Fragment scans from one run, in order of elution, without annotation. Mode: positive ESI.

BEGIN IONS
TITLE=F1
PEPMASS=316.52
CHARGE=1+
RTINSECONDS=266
102.19 100
316.53 67
316.50 42
123.24 28
316.47 20
81.15 10
242.38 8
62.12 7
173.54 7
316.49 7
84.16 7
130.22 6
72.15 5
86.18 5
END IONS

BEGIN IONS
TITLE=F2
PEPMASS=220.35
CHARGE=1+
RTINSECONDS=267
204.30 100
175.24 45
190.27 45
176.25 24
162.25 20
58.12 16
185.81 15
176.28 14
147.21 14
178.30 12
204.34 11
101.16 10
190.31 10
91.14 9
END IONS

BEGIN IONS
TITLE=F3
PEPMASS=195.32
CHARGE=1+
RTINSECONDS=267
195.28 100
138.20 85
195.34 80
114.08 59
89.15 52
135.21 18
195.31 18
69.11 17
73.01 17
110.07 15
135.18 14
133.22 13
132.10 13
195.32 12
END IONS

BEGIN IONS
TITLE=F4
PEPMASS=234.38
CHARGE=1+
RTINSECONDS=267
203.32 100
175.30 27
175.26 26
91.14 24
217.35 21
194.35 15
174.26 15
194.12 15
175.25 13
101.16 12
203.28 11
189.29 11
163.25 10
110.07 10
END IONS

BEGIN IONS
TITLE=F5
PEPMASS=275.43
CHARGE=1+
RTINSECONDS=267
72.15 100
132.23 80
84.13 44
198.31 18
144.21 15
258.39 15
275.43 15
170.29 5
116.19 4
END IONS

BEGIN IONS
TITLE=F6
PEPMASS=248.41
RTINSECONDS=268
248.41 100
248.37 75
183.25 12
248.45 7
190.31 7
248.34 7
85.04 7
151.19 5
153.24 5
173.54 5
176.28 5
188.29 4
230.35 4
213.32 4
END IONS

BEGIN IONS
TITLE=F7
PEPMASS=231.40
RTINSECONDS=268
231.34 100
72.15 30
216.30 16
132.23 10
188.28 9
231.38 4
231.29 3
55.11 3
203.32 3
150.10 2
106.07 2
123.21 2
231.40 2
187.27 1
END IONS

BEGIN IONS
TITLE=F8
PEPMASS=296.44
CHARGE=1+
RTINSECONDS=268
296.44 100
250.39 32
296.48 19
165.25 19
149.24 18
208.34 13
238.34 12
192.29 11
74.10 10
191.30 10
178.26 6
105.17 6
132.21 5
254.39 5
END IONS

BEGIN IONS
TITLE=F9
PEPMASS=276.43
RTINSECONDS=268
72.15 100
132.23 59
133.24 51
73.16 45
84.13 43
276.43 36
276.47 21
199.31 20
85.13 18
259.39 18
145.21 11
144.21 10
171.29 5
198.31 5
END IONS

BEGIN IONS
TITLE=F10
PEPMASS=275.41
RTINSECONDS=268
72.15 100
132.23 80
84.13 45
198.31 19
144.21 17
258.39 16
275.43 14
170.29 5
116.19 5
86.18 2
END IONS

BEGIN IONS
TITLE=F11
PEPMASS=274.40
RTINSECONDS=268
72.15 100
132.23 73
84.13 47
198.31 18
144.21 14
258.39 12
274.45 8
170.29 6
116.19 5
274.41 5
173.54 2
86.18 2
274.43 2
END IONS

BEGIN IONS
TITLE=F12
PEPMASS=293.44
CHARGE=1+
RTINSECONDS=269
250.39 100
134.23 61
149.24 57
165.25 56
208.34 44
192.29 41
191.30 33
238.34 32
74.10 24
254.39 20
190.31 18
105.17 18
178.26 17
132.21 15
END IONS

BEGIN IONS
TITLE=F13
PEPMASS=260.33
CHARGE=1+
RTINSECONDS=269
260.42 100
260.33 74
200.25 59
95.15 28
111.17 23
152.23 10
102.16 10
109.18 8
59.12 6
260.39 5
135.21 4
173.12 4
136.22 4
94.12 3
END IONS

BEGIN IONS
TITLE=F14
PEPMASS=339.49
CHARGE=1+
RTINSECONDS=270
339.49 100
307.43 37
339.53 37
289.40 19
321.46 15
176.27 13
136.21 13
322.45 11
275.38 8
261.38 8
279.41 7
339.57 6
81.11 6
144.21 5
END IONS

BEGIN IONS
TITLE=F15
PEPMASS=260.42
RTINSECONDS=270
260.42 100
260.33 55
200.25 42
95.15 20
111.17 16
152.23 7
102.16 7
109.18 5
260.39 5
173.12 4
130.22 3
59.12 3
94.12 3
201.25 3
END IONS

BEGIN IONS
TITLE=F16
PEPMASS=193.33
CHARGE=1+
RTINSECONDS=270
59.11 100
108.07 13
193.32 12
193.29 8
193.31 7
119.20 6
105.17 6
129.15 5
57.09 5
193.28 5
173.54 4
91.14 4
152.10 4
151.23 3
END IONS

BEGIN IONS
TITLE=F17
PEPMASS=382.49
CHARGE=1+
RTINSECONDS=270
382.57 100
144.21 88
382.60 83
239.29 78
191.24 73
122.13 65
84.13 36
74.08 33
293.35 30
222.25 29
382.53 28
112.15 27
365.50 26
382.49 15
END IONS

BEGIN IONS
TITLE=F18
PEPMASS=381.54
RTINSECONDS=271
381.54 100
144.21 82
381.58 73
239.29 69
191.24 65
122.13 59
381.51 33
293.35 29
74.08 28
222.25 26
112.15 23
84.13 22
363.51 22
349.49 19
END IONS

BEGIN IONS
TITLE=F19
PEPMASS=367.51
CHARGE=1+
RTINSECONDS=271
367.55 100
367.51 55
335.46 30
349.49 23
367.59 21
367.48 17
87.13 16
350.47 16
89.15 12
111.15 12
308.42 12
317.43 11
327.40 11
349.52 9
END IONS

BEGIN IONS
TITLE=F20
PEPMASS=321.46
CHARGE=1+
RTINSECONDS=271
321.46 100
321.50 32
271.38 30
303.43 26
289.40 12
321.54 6
201.30 6
277.43 6
261.38 5
243.35 5
219.33 5
173.55 5
229.32 5
304.42 4
END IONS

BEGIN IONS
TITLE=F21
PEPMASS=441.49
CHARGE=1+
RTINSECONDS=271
284.41 100
286.43 63
407.54 23
314.45 20
425.57 16
300.42 13
407.50 11
283.41 11
389.51 10
361.49 10
173.54 9
425.53 8
285.42 8
259.36 8
END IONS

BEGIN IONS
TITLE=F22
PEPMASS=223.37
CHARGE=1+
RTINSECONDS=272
59.11 100
114.08 52
89.15 37
142.10 30
103.18 16
223.37 14
223.36 12
223.33 12
160.13 10
132.10 8
223.40 8
93.16 8
173.54 6
121.18 6
END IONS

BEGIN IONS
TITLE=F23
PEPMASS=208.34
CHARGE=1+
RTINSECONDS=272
151.23 100
107.16 46
153.21 33
95.14 28
81.11 8
165.25 6
81.15 6
109.17 5
115.09 5
129.08 5
133.23 4
193.28 4
95.18 4
123.20 4
END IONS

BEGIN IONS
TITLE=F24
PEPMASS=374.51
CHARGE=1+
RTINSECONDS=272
374.57 100
185.35 67
162.24 56
86.18 52
72.15 39
374.54 37
374.54 37
213.37 28
374.60 28
339.44 27
339.48 19
282.38 18
261.40 14
311.42 14
END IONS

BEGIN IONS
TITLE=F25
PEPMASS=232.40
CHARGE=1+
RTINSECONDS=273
232.40 100
214.37 34
186.31 28
172.28 25
158.25 11
134.23 9
158.27 8
232.36 6
140.25 4
199.33 3
95.18 2
148.26 2
135.24 2
173.54 2
END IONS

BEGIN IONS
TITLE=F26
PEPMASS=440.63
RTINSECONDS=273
283.41 100
285.43 55
313.45 19
299.42 10
223.33 7
314.46 7
258.35 6
226.30 6
271.36 6
253.37 6
440.63 6
297.44 5
267.40 4
241.36 4
END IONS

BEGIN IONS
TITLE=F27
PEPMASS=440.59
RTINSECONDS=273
283.41 100
285.43 55
313.45 19
299.42 11
314.46 7
440.63 7
223.33 7
226.29 7
271.36 6
253.37 6
267.40 6
258.35 6
297.44 5
241.36 5
END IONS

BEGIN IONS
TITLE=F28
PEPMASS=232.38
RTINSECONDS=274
232.40 100
214.37 30
186.31 28
172.28 25
158.25 10
232.36 10
158.27 9
134.23 8
140.25 3
95.18 3
232.33 3
137.23 2
232.34 2
119.20 2
END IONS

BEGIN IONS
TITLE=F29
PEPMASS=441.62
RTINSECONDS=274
441.49 100
283.41 40
285.43 23
284.41 10
313.45 8
286.43 6
441.63 6
299.42 5
314.46 4
407.54 4
271.36 3
226.30 3
223.33 3
407.50 2
END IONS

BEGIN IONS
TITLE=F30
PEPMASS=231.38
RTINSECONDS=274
231.34 100
231.38 75
173.54 38
106.07 14
186.31 12
214.37 9
72.15 9
150.10 8
139.21 8
213.31 8
167.24 8
172.28 8
188.28 7
93.16 7
END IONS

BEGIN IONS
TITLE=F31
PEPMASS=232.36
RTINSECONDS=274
232.40 100
214.37 26
186.31 23
172.28 20
232.36 13
158.25 9
158.27 8
134.23 6
140.25 3
106.07 3
119.20 3
232.35 3
232.33 3
95.18 2
END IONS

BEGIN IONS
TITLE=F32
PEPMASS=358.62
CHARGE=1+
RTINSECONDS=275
358.63 100
147.24 39
228.39 30
114.20 27
245.43 21
358.56 13
341.58 12
227.40 12
173.54 8
340.60 8
323.43 7
358.52 7
209.37 6
132.23 6
END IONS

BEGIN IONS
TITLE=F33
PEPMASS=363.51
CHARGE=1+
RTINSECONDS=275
331.46 100
363.52 58
303.43 38
332.46 18
363.56 10
229.32 6
257.35 6
304.44 4
271.38 4
316.42 3
299.40 3
281.37 3
363.59 3
313.43 2
END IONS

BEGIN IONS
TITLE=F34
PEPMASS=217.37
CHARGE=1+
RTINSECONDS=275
86.18 100
146.26 95
217.31 30
175.26 29
121.18 26
149.21 24
157.29 12
79.13 10
93.16 10
177.15 8
85.11 7
217.37 7
217.35 7
107.16 7
END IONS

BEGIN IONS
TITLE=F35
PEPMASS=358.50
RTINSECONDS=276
358.63 100
147.24 63
228.39 25
114.20 24
358.56 21
245.43 21
341.58 11
227.40 10
130.22 7
323.43 7
340.60 6
358.58 6
358.52 5
132.23 5
END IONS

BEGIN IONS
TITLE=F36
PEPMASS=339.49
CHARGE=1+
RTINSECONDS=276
196.29 100
179.25 90
136.21 81
137.20 43
84.13 34
339.49 23
144.21 16
147.19 15
119.17 13
322.45 12
197.30 8
262.37 8
202.29 8
180.25 6
END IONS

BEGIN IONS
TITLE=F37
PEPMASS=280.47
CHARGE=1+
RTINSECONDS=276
280.47 100
212.34 17
280.43 13
231.34 10
217.25 6
180.32 5
280.40 5
263.40 4
280.37 4
179.26 3
248.34 3
249.37 3
199.23 3
181.33 2
END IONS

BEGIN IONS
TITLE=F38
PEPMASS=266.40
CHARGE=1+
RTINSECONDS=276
248.37 100
266.40 33
266.44 19
188.29 10
234.34 10
216.32 10
266.37 8
266.48 6
206.32 5
234.31 4
230.35 4
252.34 4
148.22 3
206.29 3
END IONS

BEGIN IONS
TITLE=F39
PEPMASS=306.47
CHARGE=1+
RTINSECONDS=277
306.47 100
306.51 42
306.44 23
274.42 11
288.44 10
206.32 9
176.27 8
275.41 8
256.39 5
136.20 5
228.36 4
88.16 4
104.16 4
96.18 4
END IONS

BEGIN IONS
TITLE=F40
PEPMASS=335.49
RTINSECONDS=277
335.49 100
335.53 22
303.43 20
335.46 9
317.46 5
200.24 4
303.40 4
243.35 3
304.44 3
275.41 3
231.39 3
317.43 3
304.42 3
318.45 3
END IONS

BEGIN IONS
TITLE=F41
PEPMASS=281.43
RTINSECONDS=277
281.43 100
231.34 98
263.40 41
281.47 37
179.26 30
249.37 24
203.32 19
188.28 13
217.25 7
281.39 6
264.38 6
221.35 6
235.28 5
203.28 5
END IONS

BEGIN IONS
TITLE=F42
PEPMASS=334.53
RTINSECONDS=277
334.53 100
334.50 64
230.38 25
303.43 17
258.40 10
334.46 7
293.44 6
334.57 6
317.46 6
303.40 5
200.24 5
271.38 5
317.43 5
162.29 4
END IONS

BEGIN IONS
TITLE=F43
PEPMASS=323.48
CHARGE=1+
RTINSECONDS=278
293.40 100
275.41 95
275.37 60
308.42 53
307.43 38
294.39 28
308.45 28
293.44 28
248.34 27
307.47 26
247.39 25
309.45 25
265.38 24
276.36 22
END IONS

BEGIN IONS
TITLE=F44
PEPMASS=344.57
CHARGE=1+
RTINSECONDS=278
89.15 100
133.22 68
327.53 60
177.29 18
328.53 9
283.46 5
239.39 4
134.22 3
90.15 3
87.13 3
221.36 3
END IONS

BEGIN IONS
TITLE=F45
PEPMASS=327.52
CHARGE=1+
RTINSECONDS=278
89.15 100
133.22 59
327.53 13
177.29 12
327.48 3
239.39 3
90.15 3
283.46 3
134.22 2
87.13 2
327.40 2
END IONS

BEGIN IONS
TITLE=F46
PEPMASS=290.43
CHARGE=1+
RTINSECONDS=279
99.14 100
290.43 33
290.46 18
231.30 6
290.50 4
71.12 3
END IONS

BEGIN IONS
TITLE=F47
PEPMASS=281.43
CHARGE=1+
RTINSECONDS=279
250.36 100
232.35 71
264.42 54
190.27 41
264.38 41
222.33 38
264.40 36
204.30 34
107.19 32
121.18 26
250.37 26
232.33 25
208.34 24
264.46 24
END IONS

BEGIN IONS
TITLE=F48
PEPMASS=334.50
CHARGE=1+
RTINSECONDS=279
334.53 100
334.50 54
230.38 24
258.40 16
334.46 6
303.43 6
334.57 5
162.29 5
272.43 4
290.46 4
173.54 3
202.32 3
240.38 3
70.13 3
END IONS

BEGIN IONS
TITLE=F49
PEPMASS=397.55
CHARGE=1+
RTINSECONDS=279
397.59 100
397.56 79
380.51 46
175.23 41
379.53 40
365.50 35
397.63 29
397.46 29
131.20 24
363.47 21
320.43 20
381.50 19
347.47 19
380.55 18
END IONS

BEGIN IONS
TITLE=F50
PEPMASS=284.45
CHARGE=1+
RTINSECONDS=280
117.17 100
267.41 26
59.11 24
89.15 20
284.50 17
133.22 16
284.47 12
161.24 6
210.36 4
87.13 3
207.33 3
284.44 3
END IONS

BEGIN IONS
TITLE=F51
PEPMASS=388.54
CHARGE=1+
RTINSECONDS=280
388.60 100
89.15 76
388.57 60
133.22 56
353.47 53
371.60 37
307.42 24
335.44 20
173.54 18
72.15 18
371.50 17
353.44 16
325.41 14
293.39 14
END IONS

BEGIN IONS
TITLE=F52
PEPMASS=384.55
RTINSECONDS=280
384.58 100
169.22 83
384.54 72
366.48 58
349.47 56
384.51 52
384.62 52
384.56 43
367.47 40
367.51 40
331.45 36
306.40 33
321.45 31
366.52 31
END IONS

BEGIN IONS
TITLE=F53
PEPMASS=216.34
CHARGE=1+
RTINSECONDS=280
199.29 100
135.21 50
163.24 36
93.16 32
153.24 15
117.19 11
181.27 11
91.14 10
107.16 6
107.19 5
145.21 5
79.13 4
121.18 3
85.11 3
END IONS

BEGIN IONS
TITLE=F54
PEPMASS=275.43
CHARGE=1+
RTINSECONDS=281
257.40 100
197.32 68
98.16 57
183.29 47
72.15 42
84.13 38
132.23 30
116.19 18
243.37 16
275.41 13
257.38 11
275.38 7
86.18 7
56.11 5
END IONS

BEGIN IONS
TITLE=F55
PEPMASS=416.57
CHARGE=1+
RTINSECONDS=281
416.62 100
381.50 71
399.52 55
363.47 43
416.59 40
381.53 34
416.66 33
303.39 29
349.44 29
335.44 27
321.41 24
416.56 24
363.50 22
353.47 22
END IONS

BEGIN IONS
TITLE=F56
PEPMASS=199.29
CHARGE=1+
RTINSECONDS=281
135.21 100
93.16 82
163.24 62
199.29 49
117.19 29
91.14 29
79.13 22
107.16 18
153.24 17
107.19 16
121.18 14
181.27 12
145.21 11
85.11 8
END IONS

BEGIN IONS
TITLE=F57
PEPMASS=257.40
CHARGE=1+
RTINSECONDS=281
98.16 100
197.32 64
257.40 41
257.44 13
70.13 6
225.35 4
173.54 4
72.15 4
211.39 3
139.21 3
257.38 3
84.13 3
184.32 2
112.19 2
END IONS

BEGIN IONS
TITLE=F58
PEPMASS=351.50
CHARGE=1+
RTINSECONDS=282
321.43 100
335.49 64
152.18 64
336.48 56
336.44 54
173.54 52
335.46 52
321.46 50
303.43 49
322.45 33
293.40 29
276.40 28
276.36 26
293.44 25
END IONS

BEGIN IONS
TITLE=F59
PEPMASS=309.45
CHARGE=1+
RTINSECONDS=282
120.20 100
309.45 56
309.49 45
291.42 38
162.24 38
144.21 20
98.16 19
277.39 18
84.13 17
309.53 16
59.11 13
166.25 13
231.34 12
116.19 10
END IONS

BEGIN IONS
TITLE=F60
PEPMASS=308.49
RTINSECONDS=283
308.49 100
308.53 55
120.20 46
291.42 26
308.45 24
162.24 19
144.21 10
84.13 9
98.16 8
277.39 8
308.42 6
231.34 6
166.25 5
249.37 5
END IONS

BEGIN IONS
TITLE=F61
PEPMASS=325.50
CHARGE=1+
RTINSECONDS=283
325.50 100
251.39 30
266.43 21
310.46 17
325.54 9
325.46 6
293.40 4
308.42 3
267.43 3
203.31 3
124.23 3
295.42 2
179.30 2
252.39 2
END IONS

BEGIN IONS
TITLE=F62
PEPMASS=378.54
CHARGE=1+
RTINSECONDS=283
280.47 100
378.54 33
378.60 31
378.57 28
281.47 16
250.33 8
361.50 7
232.31 7
112.19 5
347.47 5
173.54 4
361.53 3
301.42 3
378.49 3
END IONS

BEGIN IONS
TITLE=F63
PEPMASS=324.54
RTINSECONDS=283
324.54 100
251.39 87
266.43 64
310.46 56
124.24 45
324.50 32
324.47 16
293.40 15
307.43 9
184.32 8
86.18 7
279.41 7
263.44 7
179.30 7
END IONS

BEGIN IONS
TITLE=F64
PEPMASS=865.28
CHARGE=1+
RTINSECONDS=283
187.29 100
173.54 90
330.49 52
142.23 43
544.80 29
763.11 27
648.97 25
545.80 22
762.11 20
173.55 19
188.30 18
361.57 18
144.21 18
504.77 17
END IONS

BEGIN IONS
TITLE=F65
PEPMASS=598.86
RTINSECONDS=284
184.28 100
173.55 32
142.23 23
125.18 16
173.54 15
247.41 13
124.20 13
598.84 11
146.26 8
166.25 7
185.28 6
216.34 6
119.25 6
118.18 5
END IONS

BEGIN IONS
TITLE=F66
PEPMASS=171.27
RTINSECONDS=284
153.24 100
107.19 55
125.22 52
93.16 41
135.21 25
171.32 24
111.19 20
81.15 19
95.14 16
72.12 13
89.16 12
79.13 9
171.27 8
91.14 8
END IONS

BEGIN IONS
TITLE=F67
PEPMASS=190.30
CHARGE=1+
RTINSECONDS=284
190.35 100
190.29 69
149.17 24
172.26 23
123.17 22
127.20 21
85.15 18
173.25 17
190.31 14
155.22 13
113.17 11
159.22 10
67.12 9
121.21 8
END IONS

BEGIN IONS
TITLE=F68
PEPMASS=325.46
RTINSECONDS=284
325.50 100
251.39 27
266.43 20
310.46 15
325.54 5
325.46 5
293.40 3
308.42 3
263.44 3
179.30 2
295.42 2
86.18 2
307.47 2
265.38 2
END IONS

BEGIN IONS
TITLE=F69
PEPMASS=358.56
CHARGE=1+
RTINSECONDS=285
103.14 100
89.15 61
133.22 50
341.52 48
87.13 30
358.55 20
131.20 13
147.21 12
177.29 10
175.27 10
235.35 10
342.52 8
207.33 7
358.65 7
END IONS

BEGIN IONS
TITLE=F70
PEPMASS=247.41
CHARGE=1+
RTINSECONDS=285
146.26 100
247.39 85
74.13 74
86.18 71
229.36 54
201.34 30
187.33 26
247.41 14
247.35 11
56.11 11
197.27 9
215.29 8
247.42 7
247.43 6
END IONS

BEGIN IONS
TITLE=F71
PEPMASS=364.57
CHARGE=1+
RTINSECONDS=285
364.57 100
364.54 23
332.51 20
364.50 12
333.44 8
333.48 8
347.50 5
347.47 5
333.52 5
173.54 5
124.24 3
194.31 3
287.39 2
305.42 2
END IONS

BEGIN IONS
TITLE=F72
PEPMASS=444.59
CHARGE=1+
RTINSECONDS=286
283.46 100
411.54 56
89.15 34
393.51 33
133.22 31
365.49 30
429.56 24
393.54 22
173.55 19
351.46 15
347.46 15
383.51 14
333.43 14
379.48 14
END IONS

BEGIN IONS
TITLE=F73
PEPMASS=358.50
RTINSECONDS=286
103.14 100
89.15 64
341.52 60
133.22 53
87.13 31
358.56 25
147.21 13
358.65 12
177.29 12
131.20 12
235.35 10
175.27 10
323.43 9
358.62 8
END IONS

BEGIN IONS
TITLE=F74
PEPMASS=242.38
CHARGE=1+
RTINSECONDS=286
122.22 100
182.30 75
242.38 51
95.18 16
150.24 12
88.13 8
80.13 8
168.27 5
126.18 4
93.16 4
123.20 3
108.19 3
210.32 3
140.21 2
END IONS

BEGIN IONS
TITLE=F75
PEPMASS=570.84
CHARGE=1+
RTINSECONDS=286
174.29 100
124.20 20
173.54 18
156.26 17
570.84 15
83.13 11
173.55 11
110.17 10
570.79 9
175.29 9
142.23 9
316.49 8
88.16 8
280.43 8
END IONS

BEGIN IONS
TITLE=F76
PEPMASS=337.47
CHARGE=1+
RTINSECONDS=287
337.47 100
337.51 51
305.42 36
287.39 25
337.55 14
273.36 12
319.45 11
277.39 8
305.45 8
255.33 6
320.43 5
259.36 5
319.48 5
306.42 5
END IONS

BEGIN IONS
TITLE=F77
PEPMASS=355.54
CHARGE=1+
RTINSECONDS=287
355.54 100
340.50 13
280.42 9
281.43 6
355.50 6
338.46 5
309.45 4
355.58 4
321.45 4
338.50 3
337.47 3
278.38 3
323.44 3
339.44 3
END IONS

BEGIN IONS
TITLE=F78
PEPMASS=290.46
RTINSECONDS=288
290.46 100
290.50 43
290.43 22
169.25 6
272.38 5
99.14 5
273.39 5
272.43 4
259.36 4
255.38 4
232.31 3
227.35 3
290.41 3
231.34 3
END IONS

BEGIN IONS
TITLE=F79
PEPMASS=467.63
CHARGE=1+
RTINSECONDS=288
467.67 100
467.71 29
467.63 27
433.54 26
450.59 19
435.57 18
449.60 18
450.63 16
449.64 14
451.61 13
451.58 12
433.58 10
299.42 9
173.54 9
END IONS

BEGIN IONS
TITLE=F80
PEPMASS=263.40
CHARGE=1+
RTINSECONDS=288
263.40 100
231.34 54
203.32 18
263.44 11
263.36 7
245.37 7
189.29 5
216.30 5
120.20 4
188.28 4
113.17 3
203.28 3
173.54 3
263.33 2
END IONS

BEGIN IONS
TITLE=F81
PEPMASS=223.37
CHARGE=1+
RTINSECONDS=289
59.11 100
114.08 44
103.18 30
142.10 25
223.40 25
223.37 13
223.37 11
147.25 11
160.13 9
93.16 7
89.15 6
132.11 6
223.32 6
192.29 5
END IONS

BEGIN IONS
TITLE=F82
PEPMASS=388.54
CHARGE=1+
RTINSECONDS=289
388.60 100
388.57 30
353.47 26
86.18 20
335.44 13
286.43 12
247.34 12
307.42 11
293.39 10
321.41 9
275.36 9
371.50 9
199.38 8
353.51 8
END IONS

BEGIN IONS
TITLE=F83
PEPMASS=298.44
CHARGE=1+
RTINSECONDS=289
117.17 100
59.11 25
298.50 22
103.14 21
103.18 18
223.34 12
298.46 9
281.40 6
298.48 6
161.24 6
298.42 5
235.35 4
298.44 4
280.40 3
END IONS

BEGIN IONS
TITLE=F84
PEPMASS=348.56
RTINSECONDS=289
348.56 100
348.53 49
348.49 25
317.43 12
285.37 9
331.49 9
257.35 9
331.46 8
335.46 8
316.45 7
289.41 6
173.55 4
317.46 4
295.41 3
END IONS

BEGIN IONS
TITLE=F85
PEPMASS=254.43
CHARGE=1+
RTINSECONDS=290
254.43 100
236.40 20
218.37 18
254.39 11
198.28 10
222.30 9
236.36 6
254.35 5
114.20 5
254.37 5
173.54 5
254.46 4
196.29 4
194.27 4
END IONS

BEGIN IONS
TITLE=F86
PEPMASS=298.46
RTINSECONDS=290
117.17 100
298.50 36
59.11 28
103.14 20
298.46 16
103.18 16
298.48 9
223.34 8
86.18 8
197.32 7
298.42 7
146.26 6
281.40 6
207.28 6
END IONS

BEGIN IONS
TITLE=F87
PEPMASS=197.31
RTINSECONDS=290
197.36 100
179.33 33
179.28 21
197.31 21
137.20 20
197.28 16
197.32 16
197.30 16
107.19 14
137.23 12
81.15 12
133.23 12
109.17 11
105.17 11
END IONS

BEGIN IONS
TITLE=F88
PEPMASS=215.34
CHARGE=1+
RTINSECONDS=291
215.34 100
155.22 24
85.15 19
137.20 19
215.39 18
95.14 16
137.23 15
169.25 14
127.20 13
119.20 13
109.17 13
95.18 12
93.16 11
81.15 10
END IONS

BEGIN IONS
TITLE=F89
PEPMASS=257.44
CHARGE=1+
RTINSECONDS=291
100.21 100
130.22 15
257.44 10
86.18 4
69.14 3
70.13 2
197.32 2
84.13 2
END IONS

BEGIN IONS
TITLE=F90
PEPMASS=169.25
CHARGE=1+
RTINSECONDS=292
111.15 100
169.25 93
141.23 91
109.17 85
123.20 78
127.20 61
95.18 51
81.15 41
69.10 40
151.23 24
99.18 19
85.15 15
95.14 15
67.12 14
END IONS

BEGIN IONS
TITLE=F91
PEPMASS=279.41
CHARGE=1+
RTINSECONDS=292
279.41 100
279.37 60
261.38 50
279.45 35
219.27 22
247.35 20
229.32 9
261.42 9
233.36 7
247.39 7
149.17 7
251.39 6
203.32 6
248.34 6
END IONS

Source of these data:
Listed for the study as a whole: Synechococcus, environmental samples
MS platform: Orbitrap ID-X
This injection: extract: PPL solid-phase extraction; method: Orbitrap ID-X, positive mode, MS2
Dataset: DOM Interlab-LCMS 2021 - lab13
